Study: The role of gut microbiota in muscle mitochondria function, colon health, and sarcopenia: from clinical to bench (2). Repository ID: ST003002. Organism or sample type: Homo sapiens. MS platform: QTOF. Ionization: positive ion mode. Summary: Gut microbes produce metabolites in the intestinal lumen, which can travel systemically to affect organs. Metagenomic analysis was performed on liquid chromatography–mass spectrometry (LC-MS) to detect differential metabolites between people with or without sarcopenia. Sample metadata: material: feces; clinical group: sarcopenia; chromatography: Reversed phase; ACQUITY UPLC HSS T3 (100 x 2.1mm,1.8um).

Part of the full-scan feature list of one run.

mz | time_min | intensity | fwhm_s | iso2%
979.525 | 3.89 | 4.3e2 | 3 | -
97.065 | 3.90 | 4.7e2 | 38 | -
490.268 | 3.90 | 3.8e2 | 3 | -
309.179 | 3.90 | 3.4e2 | 2 | -
347.081 | 3.90 | 3.3e2 | 3 | -
692.404 | 3.91 | 6.1e2 | 2 | -
975.573 | 3.91 | 4.2e2 | 2 | -
359.714 | 3.91 | 1.3e3 | 3 | -
357.235 | 3.91 | 8.6e2 | 3 | -
99.044 | 3.91 | 7.6e2 | 47 | -
717.364 | 3.91 | 5.4e2 | 2 | -
501.761 | 3.91 | 4.5e2 | 4 | -
139.111 | 3.91 | 2.7e2 | 3 | -
362.191 | 3.92 | 9.9e2 | 2 | -
155.107 | 3.92 | 6.2e2 | 22 | -
351.199 | 3.92 | 5.6e2 | 2 | -
295.188 | 3.92 | 5.2e2 | 5 | -
123.081 | 3.92 | 5.0e2 | 47 | -
348.723 | 3.92 | 4.8e2 | 2 | -
153.092 | 3.92 | 3.8e2 | 7 | -
195.102 | 3.92 | 3.1e2 | 8 | -
207.138 | 3.92 | 3.0e2 | 10 | -
430.234 | 3.92 | 2.8e2 | 2 | -
337.163 | 3.93 | 7.0e2 | 16 | -
246.044 | 3.93 | 6.7e2 | 3 | -
199.133 | 3.93 | 6.4e2 | 12 | -
287.020 | 3.93 | 4.8e2 | 3 | -
86.097 | 3.93 | 4.1e2 | 10 | -
107.049 | 3.93 | 3.5e2 | 4 | -
133.102 | 3.93 | 3.4e2 | 19 | -
283.115 | 3.93 | 3.3e2 | 6 | -
139.075 | 3.93 | 3.2e2 | 11 | -
335.147 | 3.93 | 3.0e2 | 7 | -
353.156 | 3.93 | 2.9e2 | 3 | -
155.070 | 3.93 | 2.9e2 | 3 | -
165.129 | 3.93 | 2.5e2 | 7 | -
197.117 | 3.94 | 1.3e3 | 17 | -
281.136 | 3.94 | 1.2e3 | 36 | -
331.115 | 3.94 | 1.2e3 | 3 | -
295.152 | 3.94 | 1.1e3 | 24 | -
